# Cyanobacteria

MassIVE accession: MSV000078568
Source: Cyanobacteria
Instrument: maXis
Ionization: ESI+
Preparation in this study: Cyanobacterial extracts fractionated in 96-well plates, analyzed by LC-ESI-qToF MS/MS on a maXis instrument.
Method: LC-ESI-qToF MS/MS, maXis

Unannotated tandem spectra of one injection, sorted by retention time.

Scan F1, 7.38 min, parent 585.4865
```text
  583.3881,82
  583.3118,62
  583.2537,63
  574.3492,72
  569.3116,62
  568.2751,65
  555.3513,67
  554.3809,80
  523.4869,73
  508.2016,90
  452.8161,62
  382.2750,68
  357.2261,88
  306.8270,75
  301.1783,72
  293.2058,83
  291.2056,80
  291.1818,68
  291.1105,62
  279.2051,72
  273.1762,63
  257.2048,77
  211.1289,67
  187.0566,78
  175.1489,65
  161.0643,72
  149.1358,68
  95.0912,100
```

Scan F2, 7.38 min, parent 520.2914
```text
  518.3050,100
  518.2085,24
  507.5065,22
  490.2613,20
  486.2554,18
  483.2104,23
  471.2858,24
  452.2263,19
  434.7363,21
  432.1635,22
  429.2230,24
  381.2174,20
  363.1897,22
  301.3718,23
  277.2102,20
  270.3105,20
  267.1017,22
  229.0724,21
  224.1536,18
  208.1784,20
  207.1718,23
  191.0074,18
  189.1664,18
  169.1025,22
  164.1042,22
  163.1140,19
  153.0889,25
  119.0814,20
```

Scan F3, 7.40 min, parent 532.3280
```text
  530.6410,92
  529.4177,75
  521.7851,77
  518.2047,79
  505.8353,88
  493.3545,90
  487.2297,88
  486.2199,75
  472.2650,100
  453.1969,87
  446.7174,83
  415.1654,87
  390.3239,81
  364.9171,94
  348.1520,92
  303.1672,75
  267.2649,88
  263.1318,100
  259.0878,88
  245.1545,85
  238.2339,87
  214.0826,88
  201.0507,90
  189.0622,85
  163.0605,87
  159.9901,96
  147.1206,77
  145.1097,94
```

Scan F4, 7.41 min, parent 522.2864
```text
  520.2980,74
  520.2421,100
  519.3023,24
  507.9949,12
  506.3322,12
  502.2923,12
  489.9922,14
  478.2012,13
  464.1584,15
  463.1943,13
  419.0997,18
  398.3061,12
  394.1548,15
  342.9878,14
  336.8607,12
  319.0878,18
  309.0897,13
  293.1476,11
  277.2100,12
  267.1901,13
  265.1609,16
  225.1884,14
  221.1395,13
  202.0225,15
  198.1353,11
  165.1253,17
  119.0857,16
  119.0618,15
```

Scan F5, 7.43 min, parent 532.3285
```text
  530.2525,87
  529.3214,52
  529.2618,100
  497.9264,68
  492.9654,64
  487.1724,68
  485.2987,63
  473.2588,64
  472.2478,59
  471.4019,55
  466.2743,55
  428.8845,83
  409.1094,53
  382.2628,65
  347.2020,61
  334.0140,89
  291.0457,59
  278.1417,76
  267.1445,80
  263.1376,60
  261.0646,53
  258.2812,59
  251.1575,52
  230.0400,57
  191.0732,53
  176.9627,55
  173.0586,52
  163.1113,59
```

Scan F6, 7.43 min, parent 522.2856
```text
  520.3064,33
  520.2881,34
  520.2386,100
  509.2917,13
  486.7903,15
  485.7942,13
  481.3251,15
  480.3706,13
  475.0599,12
  411.3343,13
  378.1768,13
  375.0526,13
  360.3014,16
  355.1788,13
  350.9013,18
  333.2398,12
  294.1603,16
  266.1534,13
  256.1142,12
  249.1494,12
  207.1716,14
  207.0685,12
  183.0203,15
  161.0591,12
  157.0960,12
  154.0925,18
  151.0104,14
  107.0846,13
```

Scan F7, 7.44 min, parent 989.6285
```text
  509.2640,7
  508.2625,28
  507.2679,24
  506.2648,100
```

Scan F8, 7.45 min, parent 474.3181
```text
  472.7793,78
  472.2600,72
  470.3001,58
  469.7608,81
  467.2754,64
  456.3195,61
  442.5163,58
  438.2983,70
  426.2298,63
  424.1166,100
  410.0351,60
  393.1670,63
  360.8979,57
  353.3317,81
  341.1910,70
  336.1493,63
  334.1300,70
  320.2614,70
  315.1501,69
  285.1747,57
  280.1595,72
  262.0555,60
  237.0769,66
  220.1341,73
  195.1129,64
  135.1187,57
  133.0724,79
  132.0939,69
```

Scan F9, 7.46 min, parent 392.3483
```text
  375.3118,22
  374.2997,100
  374.2047,22
  358.2000,14
  330.7484,13
  293.2087,91
  290.2113,50
  276.1882,34
  268.1533,14
  262.1769,25
  262.1167,14
  250.1748,42
  239.1885,13
  238.1756,29
  236.1632,34
  234.1141,16
  223.1828,26
  222.1810,17
  221.1768,71
  220.1629,15
  193.9915,13
  192.1499,13
  192.0948,20
  178.1197,21
  164.1060,22
  158.0976,20
  150.0881,34
  136.0709,14
```

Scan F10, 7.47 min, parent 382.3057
```text
  367.1207,75
  346.2121,90
  332.0634,90
  320.1510,75
  319.1939,71
  319.1512,81
  310.3534,81
  309.7332,81
  284.0769,92
  246.1178,100
  182.9877,100
  135.1002,85
```

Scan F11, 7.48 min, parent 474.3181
```text
  472.2584,100
```

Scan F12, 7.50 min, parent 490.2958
```text
  488.3670,3
  488.2551,100
```

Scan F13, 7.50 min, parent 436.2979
```text
  403.7101,40
  402.2679,41
  402.0445,40
  395.1711,39
  390.2731,42
  375.1764,39
  361.2354,52
  360.2489,56
  355.2257,40
  353.8865,41
  351.2484,39
  349.2097,94
  339.2392,45
  336.1856,43
  335.2084,100
  335.1846,40
  318.1929,38
  317.1790,48
  301.1714,54
  280.2202,38
  257.2144,43
  201.1101,54
  199.0609,39
  175.1463,38
  173.0981,54
  169.0430,40
  141.0206,47
  107.0662,45
```

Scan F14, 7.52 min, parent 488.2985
```text
  486.2820,100
  485.2848,26
  454.2497,74
  453.2582,27
  452.2482,15
  423.2037,16
  392.3158,17
  247.0931,16
  230.0757,14
  217.0430,15
  192.1024,20
  182.0175,13
  164.1030,14
  144.0400,15
```

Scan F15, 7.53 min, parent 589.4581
```text
  587.3937,100
  586.4247,54
  586.2368,46
  569.3119,53
  544.2546,65
  522.9446,51
  516.3171,44
  499.2905,43
  460.2692,46
  442.2490,42
  428.2129,42
  417.2600,41
  392.3905,43
  363.1892,44
  362.1016,40
  350.8341,42
  349.0993,52
  316.1958,42
  284.1208,49
  276.2101,51
  269.9915,41
  235.9082,57
  233.1593,47
  219.1670,44
  201.0590,49
  179.1428,54
  173.0952,41
  147.1157,40
```

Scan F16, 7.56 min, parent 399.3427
```text
  397.3102,71
  396.2903,75
  368.7774,62
  359.2138,45
  357.1349,44
  333.2321,100
  324.8791,61
  287.1541,52
  268.0881,55
  255.1752,45
  201.1350,49
  197.1333,51
  158.9645,61
  145.0974,44
```

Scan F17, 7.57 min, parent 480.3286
```text
  478.3138,48
  478.2311,41
  452.2583,100
  432.2126,55
  430.2117,28
  400.9471,28
  371.2658,28
  352.2256,35
  346.1828,28
  324.2089,37
  317.1743,31
  275.1032,34
  246.0865,30
  242.0576,28
  238.2152,27
  230.1267,30
  228.0808,44
  225.1494,33
  224.0459,52
  205.1570,28
  202.1241,27
  180.0227,40
  179.0275,44
  177.1109,35
  171.0174,28
  164.0248,28
  123.1149,28
  107.0496,29
```

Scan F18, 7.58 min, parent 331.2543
```text
  329.2021,51
  320.2687,62
  311.2577,100
  311.1895,55
  290.2821,55
  283.3430,47
  279.1779,87
  237.2228,47
  237.0832,45
  220.2045,58
  219.2063,90
  201.1210,50
  197.0996,46
  179.8679,54
  164.1140,58
  163.1518,73
  151.1105,46
  149.1356,58
  141.1314,63
  139.0141,50
  137.0222,69
  135.1142,53
  132.9944,47
  125.1302,58
  125.1012,46
  121.1006,62
  107.0825,51
  105.0678,65
```

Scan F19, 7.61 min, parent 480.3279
```text
  476.1367,29
  466.2727,28
  448.4312,31
  432.2045,50
  431.2111,69
  430.2142,100
  424.9213,25
  405.1507,28
  403.2783,31
  388.2101,52
  336.1071,25
  317.1749,29
  308.2228,31
  275.1994,25
  265.1676,26
  265.0801,25
  234.0355,33
  210.1147,28
  208.0951,25
  198.0850,31
  189.0706,33
  185.0263,32
  183.0394,25
  182.0398,25
  180.0214,31
  166.0345,25
  144.0569,27
  118.9924,27
```

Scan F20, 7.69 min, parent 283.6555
```text
  281.0993,46
  279.2473,46
  277.1364,59
  275.1264,68
  275.0961,63
  272.1172,58
  269.1396,48
  259.0871,48
  251.2105,53
  247.2521,73
  247.0956,51
  237.0889,100
  212.1066,67
  205.8613,44
  204.1347,44
  193.0114,47
  190.0864,48
  171.0743,51
  163.1109,54
  159.1400,58
  159.1149,47
  137.9811,59
  135.1162,61
  122.9513,54
```

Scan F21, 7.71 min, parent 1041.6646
```text
  536.2859,4
  535.2770,12
  534.2789,40
  533.2817,38
  532.2812,100
```

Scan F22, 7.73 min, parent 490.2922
```text
  488.3155,63
  487.7835,91
  487.3742,100
  487.2958,53
  474.1152,54
  453.1971,62
  442.1950,51
  432.2378,51
  396.2477,53
  383.1508,68
  375.7628,52
  367.9265,62
  367.8311,58
  354.8866,48
  295.1580,57
  295.0042,49
  288.9144,67
  281.1469,52
  261.9885,54
  240.2501,62
  237.1020,56
  226.0464,51
  190.0788,49
  186.0834,61
  179.1083,53
  175.0962,62
  147.1111,48
  140.0769,52
```

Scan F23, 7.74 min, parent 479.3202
```text
  477.2759,61
  476.2739,100
```

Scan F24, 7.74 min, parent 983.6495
```text
  881.8406,7
  751.3670,6
  629.4199,6
  619.3307,6
  556.3785,6
  538.2458,6
  537.2905,9
  536.2419,23
  535.2797,22
  534.2793,46
  533.2811,61
  532.2792,100
  527.2133,6
  478.2762,6
  477.2859,8
  476.2763,28
  475.2746,11
  474.2732,51
  448.9327,7
  441.7097,7
  437.3375,6
  370.1783,8
  315.1739,6
  310.3646,6
  285.1418,6
  265.1675,7
  244.9334,6
  163.0758,7
```

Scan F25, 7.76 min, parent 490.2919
```text
  488.2561,99
  487.3493,57
  487.2610,71
  452.3251,56
  435.0643,67
  424.6959,60
  423.2290,53
  416.2410,51
  416.2045,54
  402.2960,61
  366.1806,51
  356.9051,76
  308.3418,68
  303.2333,54
  283.0757,61
  269.1848,58
  242.2863,58
  238.0959,86
  230.1158,100
  226.9540,68
  224.1387,56
  220.9326,51
  218.1081,56
  199.0300,51
  174.0840,61
  162.0914,69
  147.0822,56
  107.9122,56
```

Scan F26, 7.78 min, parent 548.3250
```text
  546.7755,90
  546.2654,100
  545.3652,91
  545.2690,70
  275.2053,73
```

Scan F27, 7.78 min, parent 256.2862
```text
  242.1640,29
  239.1260,33
  231.1193,37
  218.9614,36
  213.9229,33
  207.1950,33
  205.1120,35
  203.2098,30
  190.0078,28
  189.1611,100
  187.9833,31
  184.9751,40
  179.1059,31
  177.0532,43
  139.1108,35
  137.0972,36
  127.0680,38
  123.1175,35
  102.0870,45
```

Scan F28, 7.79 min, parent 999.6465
```text
  550.2760,8
  549.2783,8
  548.2758,23
  477.2757,6
  476.2735,37
  475.2784,29
  474.2754,100
```

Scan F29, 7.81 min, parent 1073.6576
```text
  551.2765,9
  550.2743,31
  549.2794,30
  548.2762,100
```

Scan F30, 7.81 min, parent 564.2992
```text
  562.2477,65
  561.3920,82
  545.3702,63
  533.2335,62
  532.2701,100
  519.2386,68
  510.9375,69
  445.2848,63
  434.2760,72
  434.2345,80
  430.9234,63
  408.2169,86
  333.1677,74
  331.1729,69
  321.2389,57
  285.1654,72
  279.1919,72
  257.1953,60
  241.0714,86
  235.1298,58
  233.1961,77
  233.1596,63
  210.0836,57
  189.0925,74
  187.1519,74
  175.1121,57
  126.1275,69
  126.0984,58
```

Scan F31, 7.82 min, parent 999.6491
```text
  550.2727,10
  549.2769,10
  548.2743,26
  477.2756,6
  476.2726,30
  475.2775,28
  474.2750,100
```

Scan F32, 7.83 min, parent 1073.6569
```text
  551.2776,8
  550.2712,31
  549.2787,35
  548.2751,100
```

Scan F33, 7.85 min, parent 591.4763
```text
  589.4003,100
  589.3313,14
  588.2961,10
  557.2750,14
  553.4456,16
  532.2556,11
  522.2721,10
  517.2536,11
  493.8185,10
  486.3250,10
  481.2171,12
  433.3259,10
  424.1459,12
  335.2159,33
  296.2014,12
  295.2224,12
  291.1645,13
  279.1920,20
  278.1483,10
  262.1751,10
  261.2254,13
  259.2062,10
  253.1546,11
  246.8554,10
  233.1124,11
  206.0560,14
  156.9464,10
  140.0673,10
```

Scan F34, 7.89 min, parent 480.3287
```text
  478.2774,23
  478.2246,22
  477.2744,100
  452.2498,14
  430.2041,8
  372.1829,8
  355.2161,9
  353.2535,8
  352.1687,11
  340.1262,9
  313.1576,8
  298.0193,9
  288.9174,8
  275.2221,8
  251.0975,8
  246.0859,20
  240.1172,9
  228.0702,8
  210.1149,7
  192.0177,8
  191.9791,9
  179.7932,8
  179.0681,8
  177.0209,9
  163.1112,8
  163.0324,7
  117.0573,8
  110.0559,7
```

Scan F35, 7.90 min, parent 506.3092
```text
  504.3078,41
  504.2459,44
  499.7744,31
  478.2760,76
  453.1958,36
  446.2621,31
  440.8165,36
  426.2539,35
  409.4951,31
  399.3463,31
  398.2605,32
  388.3008,31
  378.2225,39
  373.9004,35
  363.7386,34
  311.0758,36
  255.1655,49
  240.0736,36
  192.1033,57
  173.1316,35
  167.0947,34
  166.1083,45
  165.1121,38
  164.1071,100
  147.0430,33
  140.0671,37
  138.0115,38
  136.8497,35
```

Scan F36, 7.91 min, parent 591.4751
```text
  589.5180,20
  589.4041,100
  583.2137,13
  573.4214,14
  559.7994,12
  544.3185,11
  539.2697,11
  523.5764,14
  516.2031,11
  512.1464,10
  457.2634,15
  336.2210,11
  335.2129,17
  334.2134,14
  334.0861,11
  333.2022,29
  321.1985,11
  318.1670,10
  315.1994,10
  295.2282,22
  291.2284,11
  289.0692,12
  280.1870,10
  279.1909,15
  271.9006,11
  271.1595,14
  265.1408,11
  259.2025,10
```

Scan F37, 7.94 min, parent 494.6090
```text
  492.2939,47
  492.2472,85
  491.2454,48
  486.7462,50
  466.2216,72
  451.3260,47
  444.1173,46
  439.7248,62
  424.2173,54
  374.1974,60
  360.8265,49
  346.2680,53
  337.8144,46
  300.2083,51
  295.2363,47
  295.1919,45
  295.1615,58
  262.1460,52
  260.0687,100
  239.1622,43
  226.9456,86
  225.0390,48
  196.0231,50
  191.1033,51
  190.1664,42
  183.0175,47
  179.1054,49
  164.0708,43
```

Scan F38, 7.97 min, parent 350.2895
```text
  348.2737,22
  347.8180,24
  338.2062,29
  336.2292,25
  332.2189,22
  331.2228,41
  316.2523,31
  314.2934,25
  314.2047,55
  313.2747,37
  313.2092,39
  296.1991,24
  295.1953,100
  281.2670,24
  280.2701,28
  249.1433,24
  240.2192,23
  231.1391,31
  223.0508,80
  217.1948,24
  205.2086,28
  165.1714,24
  153.1258,32
  132.9992,22
  131.0030,54
  112.9897,25
  112.0293,27
  95.0853,27
```

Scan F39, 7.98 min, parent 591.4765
```text
  589.4088,60
  550.2503,13
  546.3361,10
  497.0295,10
  495.2653,9
  453.2176,10
  423.7686,9
  416.1062,9
  398.1508,9
  370.0169,9
  344.0533,10
  336.2194,18
  336.1849,10
  335.2198,100
  334.2139,18
  333.2072,15
  317.2032,15
  281.1981,11
  280.1927,22
  279.1946,100
  277.2177,16
  274.8623,10
  264.1280,9
  261.2156,10
  255.0895,9
  247.0523,10
  236.9668,10
  171.1007,10
```

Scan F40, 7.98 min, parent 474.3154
```text
  472.2590,100
  441.3076,3
  437.2816,3
  436.2826,3
```

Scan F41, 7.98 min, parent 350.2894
```text
  347.7990,21
  336.2251,21
  335.2950,20
  332.2849,20
  331.2790,28
  314.2890,22
  314.2038,45
  313.2733,38
  313.2036,58
  305.2702,24
  299.2710,21
  299.1850,24
  296.2031,33
  296.0780,24
  295.1971,100
  282.2654,20
  281.2800,19
  280.2602,39
  259.3022,19
  231.1439,35
  228.1964,22
  223.0497,52
  209.1554,19
  177.9461,22
  132.0049,35
  131.0021,29
  112.0270,22
  74.8998,21
```

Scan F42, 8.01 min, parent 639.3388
```text
  637.4150,42
  621.2704,100
  619.9193,35
  603.2658,55
  595.3057,39
  590.2424,42
  589.2473,89
  588.3827,32
  564.2840,37
  562.2443,92
  561.2512,97
  535.2775,41
  534.2597,34
  527.2125,39
  499.2281,34
  491.1922,48
  477.8440,35
  438.8030,38
  365.2171,51
  347.8881,32
  341.7245,34
  325.1772,32
  307.2299,43
  304.6969,33
  301.1744,51
  168.0661,31
  157.1034,35
  137.0945,34
```

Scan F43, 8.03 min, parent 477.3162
```text
  475.2750,51
  474.2697,100
  457.1582,4
  407.1959,3
  389.2043,3
  353.2726,5
```

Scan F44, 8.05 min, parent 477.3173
```text
  475.5080,4
  475.2769,78
  474.2725,100
  474.1854,4
  473.3710,4
  471.2086,4
  460.1466,4
  452.9099,4
  448.2675,4
  440.2478,4
  436.2768,4
  435.1893,4
  405.2194,5
  390.7809,4
  389.1422,4
  350.1495,5
  348.8735,5
  317.1470,5
  295.2030,4
  285.1792,4
  249.1494,5
  240.1241,4
  218.1700,5
  214.0860,4
  179.1113,4
  176.1118,5
  146.0726,5
  125.0638,5
```

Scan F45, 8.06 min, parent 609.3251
```text
  607.3926,42
  606.8753,37
  592.2638,43
  591.2574,100
  560.2285,70
  559.2343,94
  552.2892,35
  551.2605,50
  550.2626,47
  549.2534,64
  541.2199,36
  531.2441,68
  521.2648,39
  518.2266,60
  515.2399,60
  504.2203,64
  503.2389,40
  487.2344,34
  486.2310,56
  485.2331,35
  477.2244,37
  465.2319,36
  450.2246,38
  444.2654,33
  415.1744,36
  301.1699,40
  237.1391,34
  171.1038,33
```

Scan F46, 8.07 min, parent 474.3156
```text
  472.2603,100
  436.2772,5
  238.0791,3
```

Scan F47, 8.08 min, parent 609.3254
```text
  592.2650,38
  591.2642,30
  577.2455,20
  560.2356,28
  559.2318,59
  550.2578,100
  549.2495,35
  541.2204,18
  532.2430,31
  531.2406,76
  522.2626,24
  521.2510,43
  521.2267,21
  517.2302,23
  515.2391,37
  506.2616,18
  505.2366,24
  504.2497,32
  503.2439,52
  499.2058,20
  494.2676,29
  489.2293,29
  485.2310,27
  477.2315,29
  476.2192,38
  475.2176,52
  421.2362,22
  301.1763,23
```

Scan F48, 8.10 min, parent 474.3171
```text
  472.7503,7
  472.2565,100
  471.7496,5
  471.3321,5
  471.1382,7
  465.9175,5
  464.2181,5
  459.3815,5
  455.3342,5
  436.2816,7
  435.3333,4
  435.2378,5
  429.2141,4
  404.2654,4
  403.6934,5
  371.1241,6
  356.8984,5
  339.7556,5
  339.1470,6
  311.0935,4
  296.3452,4
  226.9626,5
  193.1362,5
  187.1134,5
  179.0815,5
  173.1319,5
  171.0070,4
  145.0616,5
```

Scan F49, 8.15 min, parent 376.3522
```text
  374.3743,68
  374.3021,100
  374.2670,57
  360.2406,61
  358.1700,85
  349.2218,57
  338.1435,58
  335.1147,68
  333.1451,61
  330.8607,57
  313.2032,68
  299.1505,62
  296.3348,58
  290.1159,76
  279.1963,62
  277.1798,71
  267.1280,54
  261.0387,56
  257.1564,62
  252.8790,72
  226.9498,57
  222.0813,75
  216.9277,65
  211.1198,58
  205.7617,58
  203.1070,64
  146.0627,61
  145.9425,58
```

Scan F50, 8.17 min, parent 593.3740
```text
  591.4194,100
  590.8649,11
  590.4061,29
  589.3925,13
  556.2918,10
  544.7591,14
  539.2643,12
  395.0111,11
  357.1380,12
  356.1797,12
  350.1354,19
  348.1401,18
  342.8502,11
  335.2164,13
  333.2024,16
  323.2199,11
  275.0926,10
  256.1133,10
  251.1144,11
  232.1751,12
  226.9510,14
  213.1540,12
  137.0988,11
  123.0770,11
  121.0258,10
  110.9761,11
  93.0699,11
  90.9815,11
```

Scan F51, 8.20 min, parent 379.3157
```text
  377.3239,100
  377.2660,15
  377.1937,20
  377.0783,17
  376.3206,57
  364.2374,18
  363.2686,19
  358.2228,20
  353.8708,20
  349.1920,17
  340.2326,20
  339.9316,23
  335.1263,19
  326.8910,16
  315.9882,16
  314.8395,19
  297.2227,19
  271.8222,19
  261.1544,21
  234.0381,17
  199.9881,19
  196.9324,16
  171.1111,19
```
